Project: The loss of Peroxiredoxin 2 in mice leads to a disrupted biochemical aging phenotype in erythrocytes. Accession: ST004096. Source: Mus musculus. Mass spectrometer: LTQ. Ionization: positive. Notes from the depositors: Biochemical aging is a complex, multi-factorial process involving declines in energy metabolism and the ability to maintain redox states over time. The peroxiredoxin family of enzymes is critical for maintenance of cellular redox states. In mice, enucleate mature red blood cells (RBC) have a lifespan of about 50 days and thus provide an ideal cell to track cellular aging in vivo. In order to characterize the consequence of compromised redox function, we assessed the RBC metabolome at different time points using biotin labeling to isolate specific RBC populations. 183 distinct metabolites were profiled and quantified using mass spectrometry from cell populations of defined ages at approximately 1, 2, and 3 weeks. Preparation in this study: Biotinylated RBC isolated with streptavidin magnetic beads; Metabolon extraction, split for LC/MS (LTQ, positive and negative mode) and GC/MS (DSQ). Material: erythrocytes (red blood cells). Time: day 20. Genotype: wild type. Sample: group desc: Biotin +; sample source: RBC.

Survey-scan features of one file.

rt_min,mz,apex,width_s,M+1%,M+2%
5.55,782.7,3.3e4,2,-,-
5.55,351.4,3.2e4,4,-,-
5.55,556.4,3.0e4,2,55,-
5.55,785.4,2.8e4,3,-,-
5.55,374.2,2.4e4,2,-,-
5.55,729.5,2.3e4,10,-,-
5.55,789.4,2.3e4,3,-,-
5.55,696.5,2.2e4,5,-,-
5.55,661.3,1.9e4,4,-,-
5.55,716.3,1.9e4,3,-,-
5.55,577.4,1.9e4,6,-,-
5.55,890.3,1.7e4,3,-,-
5.56,424.3,7.1e4,2,-,-
5.56,665.5,7.0e4,4,48,-
5.56,379.6,4.5e4,3,-,-
5.56,339.3,3.8e4,2,-,-
5.56,347.3,3.5e4,7,-,-
5.56,381.3,3.3e4,3,-,-
5.56,192.3,3.1e4,2,-,-
5.56,695.4,3.0e4,4,-,-
5.56,750.5,2.5e4,5,-,-
5.56,580.2,1.9e4,6,-,-
5.56,854.0,1.7e4,4,-,-
5.56,214.2,1.6e4,4,-,-
5.56,639.4,1.6e4,3,-,-
5.57,336.2,8.4e4,2,-,-
5.57,746.5,8.3e4,5,-,-
5.57,341.3,7.6e4,3,38,-
5.57,486.2,6.6e4,2,47,-
5.57,380.3,6.2e4,3,-,-
5.57,855.8,4.2e4,6,-,-
5.57,667.9,4.2e4,2,-,-
5.57,814.7,2.8e4,2,-,-
5.57,256.2,2.6e4,3,-,-
5.57,170.2,2.6e4,3,-,-
5.57,799.7,2.1e4,5,-,-
5.57,460.4,1.9e4,4,-,-
5.57,176.1,1.9e4,6,-,-
5.57,628.2,1.7e4,2,-,-
5.57,127.2,1.4e4,4,-,-
